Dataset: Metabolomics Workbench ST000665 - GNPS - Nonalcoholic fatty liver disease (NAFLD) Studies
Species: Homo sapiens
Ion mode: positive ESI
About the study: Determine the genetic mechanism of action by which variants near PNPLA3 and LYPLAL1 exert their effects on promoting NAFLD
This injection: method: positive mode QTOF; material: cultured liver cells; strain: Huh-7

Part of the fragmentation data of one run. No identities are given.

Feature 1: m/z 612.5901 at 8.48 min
(264.2678,16.5); (311.2556,3.6); (311.3160,8.1); (312.3162,4.4); (313.2727,57.7); (328.3375,3.6); (339.2908,50.7); (341.3100,6.0); (577.5173,100.0); (594.6065,8.2); (595.5261,7.5); (595.6010,31.9)

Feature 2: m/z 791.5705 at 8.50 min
(116.9689,7.3); (184.0732,63.9); (185.0753,14.2); (186.0754,7.9); (195.0359,100.0); (606.5541,21.6); (650.5034,4.0); (650.5284,4.9); (650.5806,3.3); (650.6129,23.4); (733.5504,23.7)

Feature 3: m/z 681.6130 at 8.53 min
(59.0628,37.5); (381.2997,10.8); (382.3021,12.5); (409.3296,2.0); (410.3337,3.8); (552.3351,1.3); (576.5039,4.7); (594.5979,1.6); (604.5366,6.3); (605.6119,1.3); (645.5391,1.5); (664.4590,3.8); (681.6082,100.0)

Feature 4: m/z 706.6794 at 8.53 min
(59.0632,18.5); (184.0735,6.4); (264.2673,1.2); (340.2960,0.7); (407.3443,0.6); (607.6193,0.6); (612.6072,1.2); (630.6150,6.5); (646.5430,0.6); (648.6280,1.0); (671.5871,1.9); (689.5966,1.4); (704.4207,0.6); (706.6798,100.0)

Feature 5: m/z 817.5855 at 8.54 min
(116.9681,5.8); (184.0737,75.5); (185.0766,18.1); (186.0771,5.6); (195.0364,100.0); (799.6965,3.9); (817.5819,7.6)

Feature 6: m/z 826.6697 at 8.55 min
(184.0732,12.8); (278.2844,9.1); (628.6348,5.6); (646.6467,24.5); (664.6626,2.8); (685.6107,17.1); (808.7011,45.4); (826.6660,100.0)

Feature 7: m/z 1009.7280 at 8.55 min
(184.0734,13.2); (815.6986,100.0); (1009.7305,20.0)

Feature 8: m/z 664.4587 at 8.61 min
(59.0635,25.2); (205.1931,6.3); (271.2393,11.1); (278.2859,12.4); (279.2859,16.4); (280.2798,6.2); (282.2786,6.3); (289.2563,20.0); (327.3353,6.1); (339.2905,32.0); (341.3039,100.0); (363.2892,16.3); (365.3039,19.2); (565.5635,64.1); (628.6347,6.6); (629.5500,79.0); (646.6414,83.4); (647.5608,31.0)

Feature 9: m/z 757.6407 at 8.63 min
(59.0625,13.8); (184.0738,15.7); (281.0497,4.5); (341.0183,3.4); (355.0713,3.5); (429.0767,3.1); (503.1105,3.7); (574.4872,7.0); (616.5357,5.9); (616.5562,4.7); (672.5620,27.8); (672.6074,4.5); (672.6314,3.2); (675.5707,3.8); (697.4786,4.4); (697.5416,3.1); (698.5185,3.2); (757.6354,100.0)

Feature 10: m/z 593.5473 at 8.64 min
(309.3260,37.4); (310.3111,100.0); (327.3375,43.8); (575.5902,4.3)

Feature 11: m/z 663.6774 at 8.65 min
(278.2832,25.9); (279.2875,21.6); (296.2948,4.4); (297.2979,3.4); (627.6246,12.0); (645.6365,100.0)

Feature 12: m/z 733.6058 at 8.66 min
(59.0627,78.4); (184.0734,100.0); (185.0752,12.4); (633.6367,3.1); (634.6352,10.4); (634.6621,5.6); (716.6151,4.7)

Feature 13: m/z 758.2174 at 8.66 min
(147.0638,1.5); (184.0728,17.0); (221.0828,3.7); (225.0433,1.3); (267.0015,1.4); (281.0500,14.4); (295.1006,2.4); (299.0609,1.5); (326.9707,1.5); (341.0167,9.5); (344.9705,0.5); (355.0702,4.0); (415.0380,5.4); (415.0699,0.6); (429.0875,11.6); (503.1045,13.4); (758.2209,100.0)

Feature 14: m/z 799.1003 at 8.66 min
(217.0175,59.4); (411.0459,100.0); (587.0545,3.6); (605.0733,33.9); (799.1049,15.4)

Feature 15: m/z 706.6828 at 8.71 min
(59.0632,14.9); (184.0731,6.0); (262.2529,1.7); (381.2952,1.9); (407.3168,4.0); (409.3315,7.5); (435.3461,1.7); (437.3711,0.8); (601.5161,3.9); (606.6124,0.8); (607.6273,3.7); (630.6163,4.7); (647.5423,0.8); (648.6252,0.9); (689.5764,1.2); (689.6023,0.8); (704.4208,1.6); (706.6809,100.0)

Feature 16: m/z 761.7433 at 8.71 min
(184.0741,100.0); (185.0770,17.0); (264.2677,4.1); (278.2866,6.5); (313.2786,5.0); (314.2734,3.9); (620.6048,3.0); (644.6292,57.6); (662.6454,14.7); (759.1594,3.0); (761.7429,5.0)

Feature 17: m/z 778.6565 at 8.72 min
(184.0734,10.9); (185.0760,5.0); (221.0493,5.9); (473.3086,2.2); (473.3326,6.8); (491.3464,5.7); (593.5430,2.2); (595.4766,2.9); (637.5201,3.5); (659.0097,3.0); (720.5317,2.1); (720.5504,1.9); (725.5787,1.9); (725.6144,4.6); (743.6211,31.8); (743.6751,2.9); (761.6265,7.5); (778.6537,100.0)

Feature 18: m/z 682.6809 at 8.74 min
(59.0630,14.6); (264.2644,5.0); (339.2885,10.8); (340.2942,15.1); (341.2959,11.0); (354.3052,5.4); (381.3352,6.4); (382.3421,18.7); (383.3423,14.1); (595.6215,4.9); (618.6119,4.7); (619.6212,24.4); (624.6158,6.1); (637.6383,8.1); (647.5855,100.0); (665.4539,10.9); (665.5946,21.7); (682.6765,93.4)

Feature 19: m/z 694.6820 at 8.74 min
(59.0630,16.6); (341.3087,3.1); (342.3074,3.5); (392.3233,2.9); (393.3305,3.6); (394.3406,2.9); (395.3154,36.6); (423.3487,9.7); (575.5013,7.8); (579.5339,18.4); (595.6050,4.4); (603.5345,13.9); (618.6150,4.0); (631.6188,2.5); (659.5876,25.4); (676.6598,2.3); (677.5979,8.9); (694.6781,100.0)

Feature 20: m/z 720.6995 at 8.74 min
(59.0626,8.8); (184.0730,6.9); (310.3092,4.8); (338.3452,3.7); (339.2914,6.2); (340.2937,9.4); (341.2947,4.4); (355.3712,3.7); (419.3547,5.4); (420.3536,7.3); (421.3607,7.5); (423.3685,5.0); (579.5330,5.9); (621.6269,53.7); (644.6350,4.8); (685.6028,18.9); (703.6164,15.5); (720.6982,100.0)

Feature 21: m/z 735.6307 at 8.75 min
(59.0625,5.3); (184.0737,14.0); (250.2535,8.4); (264.2684,13.4); (600.6061,9.0); (618.6176,100.0); (630.6136,10.7); (636.6263,28.4); (648.6245,4.7)

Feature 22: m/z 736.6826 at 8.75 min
(59.0625,5.3); (100.1127,13.0); (184.0735,5.8); (250.2531,7.5); (251.2574,3.7); (264.2709,9.2); (265.2705,6.8); (431.2819,3.8); (601.6052,8.9); (618.6155,19.8); (619.6191,100.0); (630.6149,3.1); (631.6186,7.3); (636.6222,7.1); (637.6293,26.9); (649.6326,4.0); (701.5741,5.9)

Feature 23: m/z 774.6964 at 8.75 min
(100.1131,29.3); (184.0729,100.0); (195.0370,3.0); (633.5745,18.8); (656.6280,3.6); (657.6291,5.4); (714.5474,5.2); (772.0858,4.2); (772.1553,4.5)

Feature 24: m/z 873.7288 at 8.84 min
(59.0628,20.4); (116.9679,7.0); (184.0741,29.8); (185.0738,8.8); (186.0791,8.0); (195.0354,100.0); (253.0871,11.4); (679.6786,25.9); (688.6332,5.7); (770.5746,4.8); (813.4959,5.3); (815.6192,4.4); (815.6590,10.0); (815.7026,19.6); (838.7048,7.6); (870.9157,4.4)

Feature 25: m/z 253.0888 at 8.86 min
(59.0629,48.6); (114.9515,3.1); (116.9681,79.8); (134.9792,5.9); (195.0364,100.0); (253.0903,9.7)

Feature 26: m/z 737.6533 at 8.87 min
(59.0631,10.8); (180.0092,0.7); (264.2687,1.1); (292.3007,1.0); (351.2287,0.7); (432.2858,1.1); (579.5329,1.4); (619.6431,1.1); (620.6266,5.2); (632.6331,5.2); (638.6469,9.3); (650.6411,3.1); (650.6556,1.7); (702.5731,2.0); (702.6045,0.9); (720.5118,1.0); (720.5869,1.8); (737.6513,100.0)

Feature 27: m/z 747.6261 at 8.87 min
(59.0626,11.5); (184.0738,53.5); (185.0748,6.4); (229.1976,6.0); (262.2320,5.7); (423.3637,11.9); (446.3689,8.3); (447.3775,11.1); (553.3864,6.2); (605.5450,9.7); (606.5532,100.0); (630.6240,14.3); (648.6351,12.8); (712.6036,11.3); (712.6382,8.2); (730.5467,10.7); (730.6378,18.0); (745.1895,9.6)

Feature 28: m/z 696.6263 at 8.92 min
(264.2654,3.7); (265.2699,3.8); (339.2908,12.7); (340.2934,22.8); (341.2961,14.5); (368.3284,3.3); (395.3510,10.1); (396.3565,26.6); (397.3582,18.5); (425.3764,5.8); (581.5444,3.3); (615.6248,3.8); (633.6348,23.8); (651.6489,6.3); (660.6014,3.5); (661.6023,100.0); (679.6074,15.0)

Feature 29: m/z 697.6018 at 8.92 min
(59.0620,7.6); (312.2809,5.0); (339.2874,17.5); (340.2909,20.3); (341.2950,20.0); (369.3277,6.1); (395.3553,9.9); (396.3544,19.3); (397.3547,20.8); (398.3673,19.0); (426.3814,4.8); (599.4965,6.5); (615.5677,5.3); (634.6360,15.5); (652.6376,19.4); (662.6081,100.0); (680.6023,18.8); (680.6270,5.5)

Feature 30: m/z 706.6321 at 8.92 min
(184.0723,39.8); (299.2735,4.2); (339.2878,8.7); (341.3103,7.7); (355.3187,5.5); (391.3233,4.9); (393.3374,5.3); (405.3404,6.5); (407.3546,13.1); (409.3651,7.9); (421.3637,9.1); (435.3541,6.0); (435.3807,4.7); (647.5557,16.5); (671.5951,100.0); (688.6511,4.2); (689.6021,31.1); (689.6409,4.4)

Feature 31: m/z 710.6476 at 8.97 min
(59.0628,100.0); (60.0671,9.9); (264.2752,6.3); (409.3392,28.5); (410.3334,55.1); (411.3351,46.4); (439.3716,12.0); (466.3878,6.3); (576.5192,9.3); (577.5012,5.4); (604.5399,6.2); (605.5425,32.0); (634.6341,16.7); (651.6330,5.8); (652.6482,6.6); (693.5558,7.7); (693.6079,7.7); (708.4434,8.6)

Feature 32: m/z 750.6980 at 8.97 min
(100.1125,10.9); (264.2673,16.8); (265.2715,9.7); (615.6281,8.0); (632.6335,15.6); (633.6361,100.0); (650.6428,3.6); (651.6459,30.7); (690.5379,3.1); (750.7039,46.0)

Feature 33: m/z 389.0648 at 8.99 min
(116.9683,30.2); (134.9783,4.6); (195.0364,100.0); (371.0547,19.3); (389.0660,6.5)

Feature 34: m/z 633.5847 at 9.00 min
(252.2679,8.4); (253.2716,5.8); (264.2682,100.0); (265.2716,86.2); (282.2783,14.0); (283.2819,12.6); (369.3918,3.3); (603.6256,7.5); (615.6236,38.9); (631.5932,3.1)

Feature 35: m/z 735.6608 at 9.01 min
(59.0620,17.2); (184.0732,17.4); (185.0764,4.2); (339.2922,2.6); (395.3544,3.8); (423.3896,1.9); (436.3539,3.0); (463.3831,2.6); (464.3763,3.1); (491.4141,1.6); (492.4047,2.0); (548.4767,1.6); (602.5349,2.7); (636.6646,3.4); (659.5964,6.0); (700.6185,2.6); (718.6202,1.7); (735.6519,100.0)

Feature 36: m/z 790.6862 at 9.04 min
(88.0766,4.8); (100.1124,5.0); (184.0733,100.0); (185.0760,15.7); (186.0772,6.5); (195.0349,3.5); (605.5511,26.9); (649.5212,30.4); (673.6678,4.0); (730.5392,4.7); (732.5491,22.9); (747.4969,8.3)

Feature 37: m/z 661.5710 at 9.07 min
(147.1116,0.5); (235.0531,0.6); (266.2808,1.2); (267.2909,1.1); (291.1158,1.3); (291.1379,0.9); (295.3157,0.7); (346.3411,1.0); (347.1767,3.1); (360.3542,2.1); (385.2443,1.2); (441.2902,4.8); (591.3893,1.9); (626.6145,17.0); (643.6346,1.3); (643.6637,2.6); (647.4548,15.9); (661.5673,100.0)

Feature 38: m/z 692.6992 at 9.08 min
(59.0628,13.6); (279.2857,1.4); (309.3268,4.6); (310.3104,5.6); (327.3397,4.9); (577.4918,1.2); (577.5197,5.5); (593.5941,36.5); (634.6520,3.6); (657.5668,1.3); (657.5980,1.2); (674.6688,2.7); (687.6365,1.3); (692.7022,100.0)

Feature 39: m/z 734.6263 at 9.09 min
(59.0622,6.3); (184.0733,100.0); (409.3328,26.3); (435.3475,20.7); (437.3603,16.7); (463.3785,19.4); (465.3904,17.5); (491.4115,14.5); (517.4249,6.5); (519.4337,6.8); (547.4765,9.3); (575.5074,6.2); (601.5171,11.6); (617.6371,9.9); (629.5534,16.2); (635.6525,54.1); (647.4605,7.3); (717.6116,14.1)

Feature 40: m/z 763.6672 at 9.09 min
(59.0629,9.6); (184.0737,14.6); (278.2848,19.2); (296.2939,3.5); (616.6344,3.8); (628.6306,5.7); (646.6479,100.0); (658.6481,3.4); (664.6589,24.1)

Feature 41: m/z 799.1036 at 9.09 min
(217.0179,60.2); (411.0469,100.0); (587.0614,4.3); (605.0740,34.9); (799.1033,13.8)

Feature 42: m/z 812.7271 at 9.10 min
(184.0739,94.8); (493.4248,4.0); (521.4555,83.0); (523.4680,100.0); (539.4763,4.0); (549.4895,50.2); (550.4907,6.3); (551.5025,45.4); (567.4955,7.6); (618.5036,3.7); (627.5258,6.3); (629.5419,5.8); (708.6248,3.9); (752.6196,4.4); (777.6944,16.7); (795.6796,5.0); (795.7131,23.5); (812.7220,66.9)

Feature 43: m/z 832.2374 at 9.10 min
(184.0745,13.5); (207.0302,2.5); (221.0822,4.1); (281.0512,7.1); (341.0156,2.9); (355.0736,26.8); (415.0373,4.8); (429.0856,2.7); (429.1009,2.6); (503.1034,4.9); (533.4163,3.3); (577.1133,2.5); (689.6459,2.8); (690.6444,12.9); (691.6562,3.3); (772.6002,6.9); (773.5200,6.6); (832.2430,100.0)

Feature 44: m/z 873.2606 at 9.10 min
(59.0638,7.0); (184.0738,48.3); (185.0734,3.8); (195.0381,18.5); (339.2868,5.6); (564.4875,2.9); (575.4871,3.9); (601.4784,10.9); (601.5399,3.0); (603.5448,3.0); (730.6786,3.3); (835.6954,4.7); (837.7153,3.5); (838.7051,5.8); (855.6976,3.5); (869.6899,7.1); (869.7279,22.9); (873.2673,100.0)

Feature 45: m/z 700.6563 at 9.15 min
(278.2839,0.8); (313.2556,0.7); (369.3494,1.2); (385.3441,0.7); (387.2876,3.2); (401.3449,0.9); (537.4859,1.0); (580.5312,3.1); (602.5214,3.7); (615.4970,1.1); (618.5085,1.0); (651.5291,1.3); (665.5874,2.3); (665.6240,1.7); (682.5413,0.7); (683.6083,2.8); (698.3250,1.2); (700.6501,100.0)

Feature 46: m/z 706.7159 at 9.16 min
(59.0628,12.0); (184.0736,100.0); (185.0761,8.4); (369.3504,25.7); (383.3329,18.1); (384.3440,4.1); (385.3402,6.5); (397.3755,4.2); (591.5349,7.5); (607.6097,8.0); (629.5251,11.6); (647.5261,5.5); (647.5552,6.7); (671.5963,8.6); (688.6612,5.9); (688.6936,17.9); (689.5847,13.7); (706.7123,78.5)

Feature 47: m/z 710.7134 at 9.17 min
(59.0629,12.2); (339.2898,7.4); (340.2916,12.4); (341.2961,6.1); (409.3662,6.1); (410.3705,12.9); (411.3570,24.7); (423.3503,6.2); (437.3614,8.6); (439.3759,44.6); (465.3922,51.2); (467.4070,27.0); (493.4235,100.0); (521.4542,50.3); (647.6555,6.6); (675.6147,87.8); (693.6234,11.2); (710.7070,94.0)

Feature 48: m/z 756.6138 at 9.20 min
(119.0476,4.5); (146.9802,3.0); (184.0718,13.4); (265.2483,2.9); (339.2910,3.2); (383.3291,12.6); (429.3034,3.3); (431.3194,5.0); (457.3343,78.1); (551.5074,4.4); (573.4852,12.2); (603.5331,85.8); (615.5333,8.3); (674.6406,5.9); (697.4634,9.6); (697.4947,3.9); (739.5897,3.1); (756.6078,100.0)

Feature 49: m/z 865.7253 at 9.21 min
(547.4716,21.7); (548.4743,41.8); (549.4875,12.7); (550.4913,22.6); (565.4752,3.0); (573.4869,8.2); (574.4897,15.5); (575.5019,47.6); (576.5056,100.0); (577.5180,6.9); (578.5200,12.0); (594.5089,3.0); (602.5217,5.5); (604.5352,6.2); (806.6385,4.3); (812.7192,4.6); (830.7304,69.8); (848.7411,20.5)

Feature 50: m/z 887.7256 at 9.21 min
(195.0362,9.9); (563.4640,14.5); (564.4695,23.1); (574.4839,8.5); (575.5012,17.0); (576.5046,34.9); (587.4647,9.1); (588.4692,18.9); (589.4814,8.1); (590.4812,15.5); (600.5064,6.4); (602.5192,10.9); (603.5347,14.0); (604.5380,30.4); (616.4985,10.9); (618.5154,7.1); (852.7125,100.0); (870.7148,23.7)

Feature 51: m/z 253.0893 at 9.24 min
(59.0630,47.3); (88.9376,3.3); (116.9688,78.5); (134.9784,7.8); (195.0362,100.0); (253.0897,10.6)

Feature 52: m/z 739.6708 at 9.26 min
(59.0621,29.9); (360.3541,49.9); (365.3124,4.7); (439.3737,3.9); (466.3861,8.0); (467.4046,11.0); (468.3883,14.6); (493.4226,4.6); (494.4286,16.9); (495.4373,6.4); (496.4324,8.7); (521.4359,5.6); (522.4568,4.7); (524.4722,11.3); (640.6306,100.0); (680.6208,52.4); (681.6158,21.1); (696.4625,3.2)

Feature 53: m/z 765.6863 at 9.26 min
(59.0628,11.3); (648.6611,1.3); (660.6652,1.4); (666.6594,1.7); (680.6172,29.7); (703.6004,2.0); (748.6900,1.0); (748.7155,2.0); (765.6838,100.0)

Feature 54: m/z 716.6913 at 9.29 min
(59.0629,33.8); (575.4969,2.4); (699.6030,1.3); (716.6900,100.0)

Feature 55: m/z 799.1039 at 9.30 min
(217.0178,61.1); (393.0378,3.6); (411.0461,100.0); (587.0617,5.6); (605.0698,34.8); (799.1002,16.1)

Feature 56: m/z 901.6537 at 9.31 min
(184.0713,11.6); (195.0364,100.0); (578.4880,16.3); (580.4988,14.3); (588.5046,15.5); (589.5170,12.8); (590.5128,17.7); (592.5059,11.6); (600.5135,10.8); (602.4916,25.1); (604.5254,22.8); (614.5187,13.1); (615.5333,13.9); (630.5130,12.8); (866.7268,74.8); (884.7249,14.9); (884.7560,16.8); (901.6503,71.0)

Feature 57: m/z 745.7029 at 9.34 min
(88.0778,27.0); (184.0728,7.8); (195.0344,1.8); (444.3283,2.2); (465.3843,1.7); (491.4075,3.4); (493.4224,1.7); (519.4448,2.3); (603.5250,6.3); (604.5356,50.3); (604.5751,1.9); (605.5515,2.5); (606.5495,5.7); (685.4355,8.1); (745.7040,100.0)

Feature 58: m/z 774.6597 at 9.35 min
(184.0735,21.1); (262.2528,2.3); (264.2690,5.1); (465.3890,1.9); (474.4617,3.2); (477.3879,2.3); (494.5019,2.3); (502.4952,3.8); (503.4020,4.1); (505.4232,4.4); (519.4407,5.3); (520.5057,6.4); (522.5237,3.2); (531.4423,3.4); (533.4575,2.7); (545.4478,2.1); (756.7206,33.9); (774.6602,100.0)

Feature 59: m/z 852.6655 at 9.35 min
(195.0364,60.2); (535.4722,46.3); (537.4882,7.5); (547.4703,8.2); (549.4879,31.4); (551.5002,17.3); (552.4676,5.4); (553.4730,6.1); (561.4867,38.3); (563.5028,100.0); (565.5142,14.5); (575.5044,14.5); (577.5197,65.3); (579.4993,13.5); (658.6494,5.3); (817.7264,26.9); (835.7384,25.7); (852.6646,28.2)

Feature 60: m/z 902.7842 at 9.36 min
(195.0366,2.5); (561.4913,3.8); (575.5014,5.0); (577.5059,2.8); (579.4805,3.2); (585.4880,2.5); (587.4965,2.5); (589.5169,6.2); (601.5210,7.2); (603.5200,30.2); (605.5137,8.0); (617.5092,2.4); (627.5372,4.1); (629.5391,3.0); (631.5292,2.9); (867.7371,26.9); (885.7586,4.2); (902.7747,100.0)

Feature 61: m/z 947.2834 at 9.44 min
(59.0631,9.2); (100.1128,10.6); (184.0724,2.7); (575.4691,2.7); (589.4839,1.9); (601.5188,3.6); (603.5214,1.9); (603.5454,2.7); (604.5424,1.6); (641.5262,2.0); (753.6011,1.7); (753.6324,4.1); (763.6992,2.8); (865.6951,1.7); (887.5616,6.3); (911.8006,3.6); (947.2800,100.0)

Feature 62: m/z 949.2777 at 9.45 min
(59.0630,8.1); (100.1134,27.6); (184.0759,5.9); (217.0196,3.2); (578.5134,2.5); (641.5029,3.1); (665.4907,2.8); (666.5097,4.2); (755.1478,2.2); (755.6088,27.2); (867.6985,4.2); (887.4628,2.4); (923.7446,2.5); (932.7227,3.1); (945.7864,3.5); (949.2790,100.0)

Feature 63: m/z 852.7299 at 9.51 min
(535.4722,2.6); (537.4810,4.4); (549.4890,3.3); (551.4314,3.4); (551.4995,8.4); (553.4452,12.1); (561.4833,3.2); (563.5013,16.8); (565.5042,9.0); (577.5165,64.3); (578.5107,3.1); (579.4569,9.0); (579.4921,22.7); (591.5317,8.1); (593.5092,2.7); (607.5286,4.0); (835.7042,11.4); (852.7412,100.0)

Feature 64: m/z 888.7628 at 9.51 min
(339.2865,1.9); (549.4861,2.4); (565.4840,10.9); (573.4835,3.2); (575.4991,8.7); (577.5159,15.3); (589.4812,35.4); (591.4977,10.7); (601.5168,12.2); (603.5310,21.0); (605.5504,2.1); (615.4959,9.0); (617.5084,6.6); (619.5294,2.8); (629.5483,2.2); (853.7198,19.7); (871.7309,21.1); (888.7596,100.0)

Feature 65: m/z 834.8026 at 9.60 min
(59.0622,4.4); (88.0763,11.4); (521.4527,25.7); (523.4687,3.8); (534.4859,32.8); (535.4905,61.3); (547.4727,29.6); (549.4874,100.0); (551.5010,7.9); (561.4509,4.9); (563.4678,5.4); (563.5195,4.0); (575.5028,31.0); (577.5159,9.1); (603.5344,3.9); (817.6778,5.3); (817.7431,62.1); (834.7986,60.5)

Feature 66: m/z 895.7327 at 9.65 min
(575.4993,1.5); (576.5038,3.0); (577.5162,12.2); (578.5201,23.3); (579.5303,0.8); (580.5344,1.0); (603.5305,4.9); (604.5364,8.8); (605.5460,2.0); (606.5504,4.1); (613.4777,1.4); (860.7734,7.8); (878.7856,6.0); (895.7306,100.0)

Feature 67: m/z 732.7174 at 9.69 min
(184.0729,100.0); (346.3470,4.4); (348.3618,11.2); (369.3500,11.1); (591.5287,3.6); (696.6969,5.4); (714.7084,39.8); (732.7231,9.0)

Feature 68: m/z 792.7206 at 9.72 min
(492.4120,24.7); (493.4165,33.4); (494.4261,28.2); (495.4303,32.1); (519.4372,34.1); (520.4431,76.5); (521.4468,100.0); (522.4568,34.8); (523.4618,36.5); (546.4579,13.4); (547.4653,39.7); (548.4725,61.9); (549.4770,83.2); (551.4925,11.9); (575.4918,26.8); (576.5050,18.4); (577.5068,30.1); (775.6673,15.5)

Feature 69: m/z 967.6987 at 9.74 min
(116.9682,5.2); (195.0356,100.0); (311.2435,4.1); (603.5295,4.7); (604.5334,8.2); (606.5506,3.4); (621.4879,24.3); (622.4906,44.6); (630.5422,3.7); (668.5359,4.9); (695.4991,3.5); (696.5068,6.4); (932.7740,13.3); (950.7276,4.1); (950.7751,6.0); (967.6863,42.0)

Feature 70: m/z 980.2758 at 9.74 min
(184.0743,3.7); (195.0367,5.3); (221.0829,2.8); (281.0525,7.0); (291.2329,2.8); (341.0186,3.7); (355.0698,6.8); (429.0897,15.6); (503.1012,10.2); (622.4922,2.4); (681.5466,4.3); (786.5982,30.2); (810.6221,2.9); (822.6397,2.9); (895.6514,4.6); (897.7574,7.7); (977.1358,3.2); (980.2739,100.0)

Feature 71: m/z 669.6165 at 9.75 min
(135.1112,3.2); (195.0341,4.9); (301.3039,3.2); (368.3308,5.2); (369.3484,100.0); (370.3292,3.5); (370.3474,13.1); (475.2821,6.0); (475.4190,7.9); (634.5848,13.8)

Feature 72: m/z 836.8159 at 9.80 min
(88.0769,10.4); (521.4568,5.3); (537.4537,4.5); (549.4861,100.0); (551.5003,4.4); (563.4640,4.5); (565.4820,4.2); (577.5178,37.2); (777.5793,3.1); (819.7236,4.1); (821.6597,5.8)

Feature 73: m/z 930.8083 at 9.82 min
(589.5170,5.4); (591.5295,4.6); (603.5295,22.8); (605.5166,4.0); (607.5273,4.5); (615.5306,4.6); (617.5287,5.2); (619.5250,3.5); (629.5325,2.8); (631.5286,26.0); (657.5485,3.2); (772.6453,2.9); (848.6770,4.8); (872.6971,3.5); (895.7723,6.6); (897.7342,2.9); (913.7765,10.0); (930.8008,100.0)

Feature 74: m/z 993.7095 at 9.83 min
(116.9675,5.6); (195.0361,100.0); (647.5038,6.4); (648.5034,16.6); (696.5205,3.2); (799.6730,8.7); (976.8015,3.3)
